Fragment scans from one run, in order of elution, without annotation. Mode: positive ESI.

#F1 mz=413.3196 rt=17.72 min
Intense [over 20%]: 413.3243 | Moderate [5 to 20%]: 140.0649 / 160.8403 / 173.0668 / 208.1730 / 245.2111 / 273.1088 / 287.0544 / 299.8737 / 371.1723 / 372.1747 / 373.2479 / 375.3041 / 411.2788 / 411.3194

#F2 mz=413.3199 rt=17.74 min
Intense [over 20%]: 413.3254 | Moderate [5 to 20%]: 107.0816 / 107.8698 / 146.0060 / 183.8391 / 262.1495 / 295.2148 / 310.1659 / 315.1598 / 351.7825 / 373.3325 / 391.3660 / 407.8368 / 410.3528 / 411.2989 | Faint [up to 5%]: 284.0543 / 307.2878 / 349.1870 / 371.1554

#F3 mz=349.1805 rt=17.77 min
Intense [over 20%]: 349.1826 | Moderate [5 to 20%]: 93.0707 / 151.0901 / 195.0363 / 225.8760 / 299.1534 / 328.0692 / 347.2441 / 347.2907

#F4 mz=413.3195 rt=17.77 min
Intense [over 20%]: 413.3204 | Moderate [5 to 20%]: 176.1119 / 189.1333 / 281.2599 / 333.2845 / 356.2158 / 363.2105 / 371.1575 / 372.3553 / 374.2517 / 377.3267 / 392.9539 / 411.0851 / 411.1752 / 411.3097 / 411.4891

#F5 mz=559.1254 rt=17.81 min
Intense [over 20%]: 109.9762 / 226.9576 / 243.1183 / 296.9069 / 310.1417 / 325.0164 / 328.2682 / 352.8887 / 376.8986 / 393.3534 / 397.2552 / 410.3774 / 463.0735 / 498.0958 / 499.2810 / 523.8327 / 526.8297 / 530.9769 / 535.7619 / 540.8785 / 546.3776 / 555.8746 / 556.2757 / 556.3226 / 556.3603 / 556.8627 / 556.8955 / 557.4311

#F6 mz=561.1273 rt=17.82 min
Intense [over 20%]: 559.1327 / 559.3779 / 561.1302 | Moderate [5 to 20%]: 232.9759 / 233.8486 / 263.1271 / 332.9366 / 451.3913 | Faint [up to 5%]: 206.0793 / 233.0093 / 236.9757 / 246.9629 / 253.1346 / 290.8609 / 356.2579 / 378.8369 / 382.6763 / 411.0672 / 413.9818 / 444.8858 / 444.9152 / 513.3898 / 513.4890 / 540.3741 / 545.3732 / 552.0449 / 558.8229 / 559.2758

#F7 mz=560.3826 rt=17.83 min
Intense [over 20%]: 158.9680 / 170.9994 / 177.0698 / 212.1840 / 213.8136 / 256.1806 / 285.1492 / 317.2057 / 323.1997 / 357.8940 / 371.1977 / 384.4515 / 409.4667 / 425.1316 / 431.4708 / 447.2862 / 449.9420 / 489.3614 / 491.5653 / 532.0460 / 544.5229 / 549.4712 / 557.3945 / 557.8588 / 557.9857 / 558.3290 / 558.5721 / 560.3790

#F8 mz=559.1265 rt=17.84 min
Intense [over 20%]: 559.1320 | Faint [up to 5%]: 112.0648 / 152.1515 / 190.1559 / 202.0983 / 228.9497 / 280.1397 / 305.2292 / 337.1403 / 368.8427 / 399.3321 / 433.9543 / 441.7256 / 460.8270 / 475.1603 / 491.4323 / 500.3052 / 502.3820 / 505.2635 / 508.3058 / 509.6529 / 527.6884 / 528.7862 / 532.0086 / 533.6580 / 556.0309 / 556.2507 / 557.4210

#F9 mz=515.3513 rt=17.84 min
Intense [over 20%]: 515.3528 | Moderate [5 to 20%]: 100.9679 / 111.1102 / 111.9047 / 181.1235 / 223.0612 / 226.9513 / 227.9479 / 232.1318 / 270.8766 / 310.9480 / 319.9977 / 331.3076 / 332.9144 / 353.2360 / 364.9845 / 376.8865 / 379.3170 / 381.2965 / 400.1319 / 400.7408 / 430.0410 / 453.7915 / 463.6599 / 470.3438 / 495.2740 / 499.3619 / 512.4200

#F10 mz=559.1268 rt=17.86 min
Intense [over 20%]: 559.1304 | Faint [up to 5%]: 109.1011 / 129.9897 / 144.9592 / 225.0781 / 228.1191 / 244.1181 / 267.0087 / 267.0575 / 303.0457 / 307.1829 / 327.0031 / 332.2681 / 353.0750 / 364.8968 / 385.1731 / 436.1834 / 446.6962 / 458.3648 / 459.8190 / 482.1577 / 488.9907 / 489.0611 / 509.9177 / 514.3995 / 539.2679 / 555.8483 / 556.3709

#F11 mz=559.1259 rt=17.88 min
Intense [over 20%]: 559.1313 | Moderate [5 to 20%]: 226.9493 / 265.9596 / 352.8997 / 373.2096 / 422.9632 / 557.4155 | Faint [up to 5%]: 157.0789 / 161.0172 / 193.0875 / 227.9451 / 230.9448 / 233.7633 / 271.1718 / 271.2472 / 288.0063 / 288.9257 / 289.1355 / 426.1415 / 427.3503 / 430.2972 / 430.9085 / 446.9787 / 486.8591 / 505.9218 / 514.3279 / 548.3797 / 557.4656

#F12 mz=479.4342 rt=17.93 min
Intense [over 20%]: 421.3528 / 441.2945 / 462.4292 / 479.4350 | Moderate [5 to 20%]: 173.0746 / 211.0314 / 226.9184 / 226.9514 / 231.1504 / 267.1389 / 319.2256 / 321.3245 / 322.3412 / 369.2365 / 373.3517 / 373.8710 / 403.3474 / 408.2991 / 414.4066 / 418.2525 / 423.3794 / 442.2935 / 459.3500 / 461.3827 / 461.4218 / 463.4228 / 477.3539 / 477.4100

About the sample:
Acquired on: maXis
Study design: Microbial isolates (bacteria, fungi, cyanobacteria) were cultured from a Peltigera hymenina lichen on different agar media and extracted for LC-MS/MS. The data were co-networked with lichen scrape spectra to assign molecules to producer microbes.
Sample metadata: run type: medium control
Project: Lichen isolates
MassIVE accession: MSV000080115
